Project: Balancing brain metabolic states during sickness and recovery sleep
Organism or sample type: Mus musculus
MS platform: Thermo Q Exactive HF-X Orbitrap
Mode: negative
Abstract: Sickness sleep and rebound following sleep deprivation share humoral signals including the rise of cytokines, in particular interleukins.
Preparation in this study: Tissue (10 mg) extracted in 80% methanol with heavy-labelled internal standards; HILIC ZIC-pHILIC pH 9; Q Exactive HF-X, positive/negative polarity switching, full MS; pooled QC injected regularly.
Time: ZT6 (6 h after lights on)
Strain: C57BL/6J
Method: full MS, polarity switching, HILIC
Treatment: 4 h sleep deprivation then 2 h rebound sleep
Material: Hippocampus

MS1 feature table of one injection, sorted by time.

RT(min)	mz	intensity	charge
23.95	101.0607	4.4e6	-
23.95	87.0450	3.6e6	-
23.95	126.0307	7.9e5	-
23.97	219.1752	3.1e6	-
23.97	174.0406	2.6e6	-
23.97	73.0294	2.6e6	-
23.97	171.1389	1.5e6	-
23.97	182.9639	8.1e5	-
23.98	107.0362	9.4e5	-
23.98	132.0565	5.0e5	-
23.98	121.0518	3.3e5	-
24.00	169.0980	8.0e5	-
24.02	123.0215	4.0e5	-
24.04	106.0409	4.8e6	1
24.04	91.0300	4.9e5	-
24.04	120.0565	4.0e5	-
24.04	145.0518	3.5e5	-
24.08	85.0294	1.1e6	-
24.08	93.0012	6.4e5	-
24.10	128.0352	4.6e6	-
24.10	101.0606	4.3e6	-
24.10	93.0344	4.2e6	-
24.10	121.0293	4.1e6	-
24.10	138.0195	3.6e6	-
24.12	255.2328	3.0e6	-
24.12	174.0406	2.8e6	-
24.12	95.9801	4.2e5	-
24.14	112.0515	1.7e6	-
24.14	123.0215	4.3e5	-
24.18	87.0450	3.5e6	-
24.21	151.0398	1.5e6	-
24.23	107.0362	2.0e6	-
24.23	145.0518	4.4e5	-
24.23	133.0518	3.2e5	-
24.23	120.0565	3.0e5	-
24.25	132.0565	8.8e5	-
24.25	121.0518	8.0e5	-
24.25	163.0622	5.8e5	-
24.25	136.0514	4.6e5	-
24.25	148.0515	4.0e5	-
24.25	134.0358	3.8e5	-
24.25	122.0358	3.6e5	-
24.27	91.0220	4.3e6	-
24.29	128.0351	4.8e6	-
24.29	157.1232	4.0e6	-
24.29	219.1752	3.1e6	-
24.29	174.0406	2.9e6	-
24.29	89.0243	1.7e6	-
24.29	171.1388	1.4e6	-
24.29	126.0307	7.9e5	1
24.31	73.0294	2.3e6	-
24.33	91.0300	3.4e5	-
24.37	91.0220	4.6e6	-
24.37	128.0350	4.4e6	-
24.37	101.0606	4.2e6	-
24.37	93.0344	4.1e6	-
24.37	171.1388	1.5e6	-
24.37	93.0012	6.1e5	-
24.37	165.0407	5.9e5	-
24.37	121.0517	4.7e5	-
24.37	123.0214	4.7e5	-
24.40	157.1231	4.1e6	-
24.40	174.0405	2.6e6	-
24.40	73.0294	2.4e6	-
24.40	107.0361	1.0e6	-
24.42	121.0293	4.1e6	-
24.46	128.0352	4.2e6	-
24.46	106.0409	2.5e6	-
24.46	93.0012	6.3e5	-
24.58	107.0362	5.6e5	-
24.58	91.0300	5.5e5	-
24.58	132.0565	4.5e5	-
24.58	136.0514	3.4e5	-
24.58	163.0619	3.1e5	-
24.63	112.0515	1.7e6	-
24.65	128.0351	4.5e6	-
24.65	93.0344	3.9e6	-
24.65	174.0406	2.7e6	-
24.65	151.0398	1.5e6	-
24.69	93.0012	6.0e5	-
24.69	101.0243	5.8e5	-
24.71	171.1389	1.5e6	-
24.73	157.1232	4.1e6	-
24.73	73.0294	2.5e6	-
24.73	123.0214	4.4e5	-
24.75	87.0450	3.5e6	-
24.77	91.0220	4.7e6	-
24.77	96.9695	2.1e6	-
24.80	87.0450	3.4e6	-
24.82	107.0361	5.8e5	-
24.82	132.0565	4.5e5	-
24.86	121.0293	4.1e6	-
24.86	93.0344	4.1e6	-
24.86	87.0450	3.6e6	-
24.86	174.0405	2.6e6	-
24.86	73.0294	2.5e6	-
24.86	126.0307	7.2e5	1
24.90	101.0606	4.5e6	-
24.90	157.1232	4.3e6	-
24.90	171.1388	1.6e6	-
